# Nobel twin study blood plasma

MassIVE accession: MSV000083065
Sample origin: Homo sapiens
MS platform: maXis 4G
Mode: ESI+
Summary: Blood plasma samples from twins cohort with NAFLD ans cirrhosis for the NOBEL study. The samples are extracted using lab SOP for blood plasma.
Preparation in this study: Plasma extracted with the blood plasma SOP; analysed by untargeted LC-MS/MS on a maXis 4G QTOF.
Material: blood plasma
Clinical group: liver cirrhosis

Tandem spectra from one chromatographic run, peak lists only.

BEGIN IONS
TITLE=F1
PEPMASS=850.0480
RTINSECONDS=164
850.0548 21
810.0025 9
808.9915 11
808.0014 100
807.9380 10
719.4855 9
713.6437 6
678.9675 7
667.5989 9
494.0834 9
473.9380 7
453.9103 7
451.9614 6
445.6901 6
403.1578 6
392.1343 7
390.2148 9
337.9444 7
319.9315 6
316.8261 8
309.2357 6
287.9988 6
265.1401 11
245.9333 6
226.9991 7
210.0825 7
207.1228 9
175.9892 6
END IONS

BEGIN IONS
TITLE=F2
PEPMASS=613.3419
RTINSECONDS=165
613.3400 100
586.0596 2
571.1562 1
540.0281 1
524.2504 2
511.9881 2
472.9364 1
449.0985 2
439.3306 2
419.0042 2
406.8416 1
400.1310 1
388.9176 2
364.7166 1
328.9091 1
321.1342 1
294.9668 1
283.9287 1
274.9740 2
266.1541 2
207.1015 1
175.0285 1
172.1026 1
171.1110 1
156.8831 1
142.9394 1
84.0432 2
80.9480 2
END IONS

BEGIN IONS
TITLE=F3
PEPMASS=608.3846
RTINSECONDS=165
592.3630 65
591.3552 100
578.4861 22
566.9153 31
547.2910 27
536.0250 20
526.9220 24
510.8752 20
496.2866 28
429.1406 20
425.2599 20
403.7869 31
371.2216 28
358.0871 30
331.1669 25
330.1573 25
287.1427 24
267.0511 20
249.0193 20
243.0324 22
241.0294 23
239.1497 30
213.0489 25
199.0888 20
133.0844 85
130.0508 20
91.0770 22
87.0443 24
END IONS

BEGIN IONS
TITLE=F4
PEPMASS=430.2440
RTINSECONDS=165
430.2491 100
408.0739 11
366.2542 18
365.2321 10
352.8837 10
329.1771 10
322.9978 17
318.1587 13
313.0306 10
296.9442 10
283.0845 11
247.9868 10
242.1401 10
236.1366 12
217.1198 13
216.1255 89
209.0827 11
176.0908 12
163.9942 12
159.0667 53
144.0670 11
135.0088 13
133.0476 15
124.0367 10
123.1163 46
115.0405 17
114.9960 10
84.8955 13
END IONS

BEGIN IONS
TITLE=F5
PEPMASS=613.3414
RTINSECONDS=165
613.3416 100
610.4150 4
610.0975 5
562.1127 4
560.9646 4
541.2763 8
540.6467 5
451.9887 4
447.9631 5
430.9619 4
421.0597 4
393.2027 4
350.3114 4
347.1656 6
340.9100 4
283.0190 6
277.0262 6
268.0327 4
267.9494 4
265.1479 5
260.9309 4
256.9941 5
239.2310 5
225.0388 5
224.9089 5
199.1033 5
192.0074 5
174.1071 4
END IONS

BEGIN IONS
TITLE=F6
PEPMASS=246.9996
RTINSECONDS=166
247.0006 100
223.0121 10
188.0678 9
173.0848 10
169.0868 5
167.0396 7
166.0244 4
162.0318 9
161.9204 9
136.0472 7
124.0862 10
91.9753 14
END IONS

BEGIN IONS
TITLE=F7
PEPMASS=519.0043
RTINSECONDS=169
516.4922 19
507.5001 50
504.8933 24
499.4937 20
498.5038 100
498.1882 27
495.3954 28
492.8712 21
483.1643 22
477.3083 23
471.9922 16
467.0368 21
462.9302 19
460.4962 20
447.2408 20
441.2722 15
395.2175 16
358.0162 24
337.9860 17
309.1891 21
307.1215 24
276.9697 18
274.8311 15
245.2354 16
236.8968 15
217.0546 15
184.0706 38
121.0829 17
END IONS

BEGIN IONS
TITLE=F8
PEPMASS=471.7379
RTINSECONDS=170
469.2041 12
463.2357 8
434.9464 12
406.1916 13
397.6835 14
397.1875 14
392.7005 9
392.1892 10
383.1886 8
381.0629 7
358.1003 9
357.2102 8
353.0664 8
328.0318 8
324.1440 8
313.1088 8
310.1299 8
296.1355 8
245.1847 15
204.9295 8
193.0881 9
177.1183 10
177.0538 9
167.0952 14
152.0864 9
132.1023 32
132.0807 10
86.0951 100
END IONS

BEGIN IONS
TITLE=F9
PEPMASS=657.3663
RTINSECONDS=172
657.3609 100
617.1013 6
616.4876 7
605.4062 8
595.1339 8
527.2862 9
514.5482 9
503.8911 7
497.2964 8
489.0272 10
478.0293 7
458.0111 6
446.9095 8
445.0423 10
417.8849 7
400.1888 8
396.9443 9
364.0070 6
351.0348 9
299.1389 6
241.1348 6
199.0550 7
184.0712 6
165.9871 6
162.0228 7
132.0466 9
120.0813 7
119.0226 10
END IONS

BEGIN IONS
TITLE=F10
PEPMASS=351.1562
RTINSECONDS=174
351.1562 100
333.2032 7
314.0686 6
290.0053 7
262.9374 7
262.1777 7
251.0926 6
219.0031 8
218.0899 7
208.2319 5
206.9700 9
206.2539 5
206.1025 5
197.1192 5
193.0970 7
193.0734 7
191.1161 6
188.0697 15
187.0883 20
174.9859 5
173.0281 6
164.0932 13
163.0891 15
162.0771 14
147.0515 7
136.0774 6
127.1124 10
83.0837 8
END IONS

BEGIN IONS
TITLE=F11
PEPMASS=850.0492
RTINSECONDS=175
850.0463 20
808.9852 14
808.0038 100
691.0367 12
676.3536 7
639.0480 9
638.9018 11
583.9810 8
563.9615 14
543.9650 15
540.0504 8
525.0053 7
482.9960 8
466.8973 9
421.9929 9
402.9239 8
388.9956 9
364.9308 14
340.9170 11
339.9396 7
320.9055 7
319.9359 9
245.9329 10
227.0922 10
190.0939 9
175.9874 7
161.0619 7
129.1039 9
END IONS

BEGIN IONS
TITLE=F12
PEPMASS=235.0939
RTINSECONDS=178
235.0939 100
215.1010 5
215.0456 10
192.0833 34
189.1021 13
189.0430 9
188.1075 10
187.9619 10
177.0552 14
177.0276 6
175.0519 11
174.9755 8
170.9860 12
169.1151 10
165.0701 8
159.9858 24
156.9593 8
155.0260 15
151.0545 8
146.0930 13
145.0863 40
143.0890 13
134.0944 83
124.0348 9
119.0842 12
112.0862 12
110.0659 14
END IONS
